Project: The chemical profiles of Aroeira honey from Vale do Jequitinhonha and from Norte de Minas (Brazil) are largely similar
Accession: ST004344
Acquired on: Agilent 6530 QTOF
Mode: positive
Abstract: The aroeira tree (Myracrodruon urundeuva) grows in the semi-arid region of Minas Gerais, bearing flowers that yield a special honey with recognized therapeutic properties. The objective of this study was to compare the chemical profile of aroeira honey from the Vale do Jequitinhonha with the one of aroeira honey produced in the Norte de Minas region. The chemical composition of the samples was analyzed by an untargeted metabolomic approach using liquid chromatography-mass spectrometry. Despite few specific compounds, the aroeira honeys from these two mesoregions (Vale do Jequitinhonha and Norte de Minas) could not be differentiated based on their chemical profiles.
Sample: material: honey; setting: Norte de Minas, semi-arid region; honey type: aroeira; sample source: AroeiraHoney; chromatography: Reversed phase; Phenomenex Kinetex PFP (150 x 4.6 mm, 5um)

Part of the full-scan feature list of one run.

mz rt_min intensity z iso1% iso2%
347.124 6.19 1.4e3 - - -
138.055 6.19 1.0e3 - - -
173.072 6.21 2.5e3 - - -
414.270 6.21 2.1e3 - - -
297.243 6.21 1.5e3 - - -
419.312 6.21 1.1e3 - - -
437.162 6.21 1.0e3 - - -
176.089 6.22 1.1e3 - - -
216.123 6.22 9.8e2 - - -
353.302 6.22 1.8e3 - - -
138.965 6.22 1.4e3 - - -
207.034 6.22 1.0e3 - - -
220.096 6.23 2.5e3 - - -
112.956 6.23 2.2e3 - - -
318.154 6.23 1.6e3 - - -
280.118 6.23 1.3e3 - - -
141.003 6.23 1.2e3 - - -
179.069 6.23 1.0e3 - - -
351.120 6.24 3.6e3 - - -
274.107 6.24 2.2e3 - - -
137.964 6.24 1.4e3 - - -
107.049 6.24 1.4e3 - - -
179.072 6.24 1.2e3 - - -
372.105 6.24 1.0e3 - - -
246.113 6.25 4.5e3 1 25 -
194.118 6.25 3.5e3 - - -
244.097 6.25 1.9e3 - - -
208.097 6.25 1.3e3 - - -
329.145 6.26 4.6e3 1 31 -
120.081 6.26 2.9e3 - - -
166.086 6.26 1.8e3 - - -
204.056 6.26 1.0e3 - - -
121.029 6.27 1.6e3 - - -
174.092 6.27 1.5e3 - - -
136.075 6.27 1.4e3 - - -
265.125 6.27 1.2e3 - - -
141.959 6.27 1.4e3 - - -
170.997 6.27 1.3e3 - - -
114.945 6.27 1.1e3 - - -
159.068 6.27 1.0e3 - - -
153.042 6.28 1.6e3 - - -
131.072 6.28 1.5e3 - - -
142.065 6.28 1.1e3 - - -
143.073 6.29 2.1e3 - - -
133.086 6.29 1.2e3 - - -
117.058 6.29 1.1e3 - - -
162.130 6.29 1.1e3 - - -
323.124 6.30 1.8e3 - - -
252.122 6.31 1.0e3 - - -
216.978 6.32 1.1e3 - - -
339.155 6.33 1.7e3 - - -
122.096 6.36 4.3e3 - - -
109.943 6.36 1.8e3 - - -
261.044 6.36 9.9e2 - - -
303.145 6.37 1.4e3 - - -
311.074 6.38 1.6e3 - - -
279.159 6.38 1.5e3 - - -
347.294 6.38 1.2e3 - - -
232.097 6.39 1.5e3 - - -
114.947 6.39 1.3e3 - - -
246.115 6.39 1.1e3 - - -
126.949 6.41 1.4e3 - - -
166.960 6.41 1.3e3 - - -
154.979 6.43 1.1e3 - - -
133.928 6.43 2.0e3 - - -
248.150 6.43 1.1e3 - - -
240.124 6.44 1.9e3 - - -
158.062 6.44 1.4e3 - - -
152.981 6.44 1.3e3 - - -
245.077 6.44 1.1e3 - - -
381.145 6.45 2.2e3 - - -
217.108 6.45 1.1e3 - - -
414.273 6.46 1.5e3 - - -
441.802 6.46 1.3e3 - - -
114.092 6.46 1.1e3 - - -
178.122 6.47 1.5e3 - - -
146.060 6.47 1.2e3 - - -
193.931 6.47 1.2e3 - - -
319.135 6.49 1.1e3 - - -
120.044 6.49 1.1e3 - - -
365.106 6.49 1.7e3 - - -
104.008 6.49 1.1e3 - - -
134.893 6.50 1.5e3 - - -
652.246 6.51 2.5e3 1 32 -
143.059 6.51 1.6e3 - - -
329.198 6.52 2.9e3 - - -
402.063 6.52 2.5e3 1 32 50
266.131 6.52 1.4e3 - - -
208.097 6.53 4.6e3 1 21 -
418.036 6.53 2.1e3 - - -
150.091 6.53 2.0e3 - - -
381.052 6.53 1.7e3 - - -
721.217 6.53 1.4e3 - - -
388.079 6.53 1.3e3 - - -
218.080 6.53 1.2e3 - - -
294.124 6.54 2.7e3 - - -
276.055 6.54 2.6e3 - - -
274.108 6.54 2.1e3 - - -
122.968 6.54 1.7e3 - - -
112.040 6.54 1.3e3 - - -
293.179 6.54 1.3e3 - - -
709.190 6.54 2.2e3 1 41 41
546.149 6.54 1.5e3 - - -
217.105 6.55 2.0e3 - - -
124.990 6.55 1.1e3 - - -
280.117 6.56 1.9e3 - - -
694.220 6.56 1.9e3 1 40 -
228.104 6.56 1.1e3 - - -
162.091 6.57 3.6e3 - - -
699.232 6.57 2.9e3 1 50 -
144.080 6.57 2.0e3 - - -
412.092 6.57 1.7e3 - - -
220.098 6.57 1.3e3 - - -
202.086 6.57 1.0e3 - - -
109.029 6.58 2.4e3 - - -
464.062 6.58 2.1e3 - - -
244.098 6.58 2.1e3 - - -
264.572 6.58 1.1e3 - - -
145.051 6.58 1.1e3 - - -
264.174 6.59 2.4e3 - - -
501.158 6.59 2.2e3 - - -
298.129 6.59 1.7e3 - - -
222.115 6.59 1.1e3 - - -
715.199 6.59 2.5e3 - - -
382.059 6.59 2.5e3 - - -
268.120 6.59 1.8e3 - - -
333.109 6.59 1.4e3 - - -
250.108 6.59 1.3e3 - - -
204.101 6.59 1.1e3 - - -
127.039 6.60 3.4e3 - - -
679.235 6.60 1.4e3 1 35 -
314.101 6.60 1.1e3 - - -
752.145 6.60 1.1e3 - - -
320.109 6.60 1.1e3 - - -
547.143 6.60 1.0e3 - - -
255.982 6.61 3.0e3 - - -
529.153 6.61 2.8e3 - - -
387.165 6.61 2.5e3 - - -
1104.245 6.61 1.6e3 - - -
257.981 6.61 1.3e3 - - -
677.241 6.61 1.3e3 1 65 -
753.156 6.61 1.2e3 - - -
569.124 6.61 1.1e3 - - -
420.035 6.61 1.0e3 - - -
332.111 6.62 4.5e3 - - -
520.204 6.62 4.2e3 1 31 -
528.143 6.62 2.8e3 - - -
518.213 6.62 2.3e3 - - -
701.214 6.62 2.1e3 - - -
117.057 6.62 1.6e3 - - -
855.274 6.62 1.5e3 - - -
392.097 6.62 1.3e3 - - -
331.102 6.62 1.3e3 - - -
550.170 6.62 1.2e3 - - -
120.680 6.62 1.1e3 - - -
896.243 6.62 1.1e3 - - -
234.061 6.62 1.1e3 - - -
292.026 6.62 1.1e3 - - -
734.191 6.62 1.1e3 - - -
708.180 6.62 9.9e2 - - -
148.076 6.63 4.1e3 - - -
188.068 6.63 3.2e3 - - -
302.009 6.63 2.8e3 - - -
385.086 6.63 2.6e3 1 41 34
250.040 6.63 2.1e3 - - -
731.170 6.63 1.7e3 - - -
723.195 6.63 1.6e3 - - -
407.066 6.63 1.4e3 - - -
546.143 6.63 1.3e3 - - -
517.181 6.63 1.2e3 - - -
516.189 6.63 1.1e3 - - -
354.139 6.63 1.1e3 - - -
544.114 6.63 1.1e3 - - -
355.132 6.63 1.1e3 - - -
311.081 6.63 1.0e3 - - -
339.107 6.64 2.3e3 - - -
553.147 6.64 2.0e3 1 53 -
264.055 6.64 1.7e3 - - -
391.096 6.64 1.7e3 - - -
101.038 6.64 1.4e3 - - -
556.173 6.64 1.2e3 - - -
542.185 6.64 1.1e3 1 44 -
499.167 6.64 1.1e3 - - -
730.165 6.64 1.1e3 - - -
578.150 6.64 9.8e2 - - -
339.105 6.65 2.8e3 - - -
515.187 6.65 2.0e3 - - -
373.108 6.65 1.5e3 - - -
299.115 6.65 1.4e3 - - -
519.211 6.65 1.3e3 - - -
517.176 6.65 1.3e3 - - -
230.079 6.65 1.3e3 - - -
266.130 6.66 1.2e3 - - -
454.171 6.67 1.4e3 - - -
167.034 6.67 1.3e3 - - -
178.122 6.68 1.3e3 - - -
405.170 6.68 1.2e3 - - -
303.121 6.69 1.1e3 - - -
152.902 6.70 1.2e3 - - -
136.075 6.70 9.8e2 - - -
126.949 6.72 1.1e3 - - -
312.194 6.72 1.1e3 - - -
303.143 6.72 1.0e3 - - -
220.118 6.74 4.0e3 1 15 -
202.107 6.74 2.3e3 - - -
184.098 6.74 1.6e3 - - -
190.079 6.74 1.2e3 - - -
216.980 6.74 1.1e3 - - -
107.070 6.74 1.0e3 - - -
216.124 6.74 1.0e3 - - -
146.061 6.75 1.1e3 - - -
152.904 6.76 1.6e3 - - -
129.102 6.76 1.2e3 - - -
441.801 6.76 1.1e3 - - -
128.951 6.76 2.9e3 - - -
162.130 6.76 1.7e3 - - -
393.205 6.78 1.2e3 - - -
319.131 6.78 1.1e3 - - -
446.202 6.80 1.3e3 - - -
114.947 6.80 1.0e3 - - -
231.083 6.80 1.0e3 - - -
134.097 6.81 1.2e3 - - -
105.036 6.81 1.2e3 - - -
154.975 6.81 1.0e3 - - -
351.127 6.81 1.4e3 - - -
297.242 6.81 1.4e3 - - -
409.157 6.81 1.2e3 - - -
144.102 6.81 1.2e3 - - -
138.964 6.82 1.7e3 - - -
149.056 6.82 1.5e3 - - -
190.085 6.82 1.1e3 - - -
321.127 6.83 3.7e3 - - -
375.118 6.83 1.3e3 - - -
230.129 6.84 2.1e3 1 21 -
274.119 6.84 2.0e3 - - -
122.968 6.84 1.5e3 - - -
230.175 6.84 1.4e3 - - -
118.919 6.85 4.1e3 - - -
156.077 6.85 2.2e3 - - -
105.032 6.85 1.1e3 - - -
256.108 6.86 1.2e3 - - -
191.118 6.86 4.5e3 - - -
281.121 6.86 2.3e3 - - -
240.944 6.86 2.2e3 - - -
120.954 6.86 1.6e3 - - -
140.959 6.86 1.3e3 - - -
148.075 6.86 1.2e3 - - -
263.109 6.86 1.1e3 - - -
333.104 6.86 1.1e3 - - -
173.107 6.87 2.8e3 - - -
148.077 6.87 2.0e3 - - -
234.113 6.87 1.7e3 1 25 -
298.129 6.88 4.7e3 - - -
262.108 6.88 1.9e3 - - -
234.148 6.88 1.1e3 - - -
284.150 6.89 4.1e3 - - -
232.133 6.89 2.8e3 - - -
221.092 6.89 2.5e3 - - -
282.129 6.89 1.4e3 - - -
157.078 6.89 1.3e3 - - -
158.061 6.90 4.0e3 - - -
188.071 6.90 1.7e3 - - -
247.108 6.90 1.7e3 - - -
192.066 6.90 1.6e3 - - -
205.097 6.90 1.3e3 - - -
279.161 6.91 1.3e3 - - -
185.112 6.91 1.1e3 - - -
176.089 6.91 1.0e3 - - -
136.076 6.92 4.2e3 - - -
152.981 6.92 1.4e3 - - -
174.057 6.92 1.4e3 - - -
170.996 6.92 1.2e3 - - -
265.024 6.92 1.8e3 - - -
339.156 6.92 1.7e3 - - -
177.103 6.92 1.3e3 - - -
120.045 6.92 1.2e3 - - -
201.125 6.92 1.2e3 - - -
134.942 6.92 1.1e3 - - -
166.958 6.92 1.0e3 - - -
315.157 6.94 1.0e3 - - -
114.950 6.94 1.0e3 - - -
162.127 6.95 1.0e3 - - -
543.183 6.96 1.6e3 - - -
303.149 6.96 1.2e3 - - -
349.175 6.96 1.1e3 - - -
116.932 6.97 1.5e3 - - -
140.956 6.97 1.6e3 - - -
121.030 6.98 2.7e3 - - -
149.061 6.98 1.7e3 - - -
146.060 6.99 2.4e3 - - -
294.135 6.99 1.4e3 - - -
279.161 7.00 1.4e3 - - -
124.964 7.00 1.2e3 - - -
253.132 7.01 1.1e3 - - -
109.029 7.02 1.6e3 - - -
122.969 7.03 1.5e3 - - -
382.148 7.03 1.1e3 - - -
227.126 7.03 1.5e3 - - -
353.303 7.03 1.2e3 - - -
116.071 7.03 1.1e3 - - -
206.118 7.04 1.7e3 - - -
216.124 7.04 1.2e3 - - -
389.183 7.05 1.4e3 - - -
196.099 7.05 1.0e3 - - -
111.045 7.07 1.2e3 - - -
176.073 7.07 1.2e3 - - -
231.083 7.07 1.0e3 - - -
297.242 7.08 1.2e3 - - -
217.105 7.09 4.0e3 - - -
260.093 7.09 1.6e3 - - -
136.076 7.09 1.6e3 - - -
167.033 7.09 1.3e3 - - -
154.978 7.09 1.1e3 - - -
141.001 7.09 1.1e3 - - -
289.155 7.10 4.3e3 1 25 -
133.928 7.10 2.0e3 - - -
329.174 7.10 1.1e3 - - -
501.159 7.11 1.1e3 - - -
194.120 7.11 1.0e3 - - -
170.997 7.12 1.3e3 - - -
176.069 7.12 1.1e3 - - -
107.050 7.13 2.2e3 - - -
141.959 7.13 1.7e3 - - -
265.023 7.13 1.5e3 - - -
243.119 7.13 1.1e3 - - -
216.980 7.13 1.2e3 - - -
268.146 7.13 1.1e3 - - -
103.055 7.14 4.1e3 - - -
512.373 7.14 2.4e3 1 29 -
123.100 7.14 1.2e3 - - -
309.097 7.15 2.0e3 - - -
529.154 7.15 1.4e3 - - -
371.122 7.15 1.3e3 - - -
276.124 7.16 4.4e3 - - -
333.106 7.16 1.7e3 - - -
446.203 7.16 1.7e3 - - -
126.948 7.16 1.2e3 - - -
303.142 7.16 1.1e3 - - -
145.076 7.17 1.6e3 - - -
152.903 7.17 1.5e3 - - -
279.158 7.17 1.4e3 - - -
144.082 7.17 1.1e3 - - -
345.109 7.19 1.9e3 - - -
140.956 7.19 1.4e3 - - -
341.267 7.19 1.0e3 - - -
134.894 7.19 1.4e3 - - -
127.075 7.19 1.1e3 - - -
273.098 7.20 1.1e3 - - -
255.270 7.20 1.1e3 - - -
241.944 7.21 2.3e3 - - -
299.115 7.21 1.2e3 - - -
391.186 7.21 1.1e3 - - -
126.968 7.23 1.4e3 - - -
127.041 7.23 1.3e3 - - -
173.108 7.24 4.1e3 1 16 -
339.105 7.24 2.1e3 - - -
289.094 7.24 1.4e3 - - -
315.159 7.24 1.3e3 - - -
134.095 7.24 1.1e3 - - -
109.101 7.25 1.8e3 - - -
123.116 7.25 1.8e3 - - -
297.239 7.25 1.2e3 - - -
121.101 7.25 9.9e2 - - -
441.803 7.26 1.4e3 - - -
169.124 7.26 1.3e3 - - -
104.010 7.26 1.0e3 - - -
273.186 7.26 1.0e3 - - -
146.096 7.26 9.9e2 - - -
149.059 7.27 2.7e3 - - -
149.076 7.27 2.0e3 - - -
166.087 7.27 1.9e3 - - -
127.037 7.27 1.2e3 - - -
154.976 7.27 1.2e3 - - -
166.959 7.27 1.1e3 - - -
133.052 7.28 2.9e3 - - -
192.103 7.28 2.0e3 - - -
127.073 7.28 1.4e3 - - -
176.071 7.28 1.3e3 - - -
185.111 7.29 1.8e3 - - -
222.073 7.29 1.7e3 - - -
180.087 7.29 1.5e3 - - -
261.044 7.29 1.1e3 - - -
200.092 7.30 3.4e3 - - -
265.021 7.30 1.7e3 - - -
156.139 7.30 1.3e3 - - -
138.965 7.30 1.6e3 - - -
135.044 7.30 1.2e3 - - -
191.118 7.31 2.7e3 - - -
126.092 7.31 1.1e3 - - -
492.148 7.31 1.0e3 - - -
146.060 7.32 1.5e3 - - -
218.117 7.32 1.2e3 - - -
190.087 7.33 2.6e3 - - -
117.058 7.33 2.5e3 - - -
123.061 7.33 2.3e3 - - -
108.081 7.33 1.2e3 - - -
128.143 7.34 3.4e3 - - -
101.039 7.34 3.2e3 - - -
167.050 7.34 2.9e3 1 18 -
111.060 7.34 2.4e3 - - -
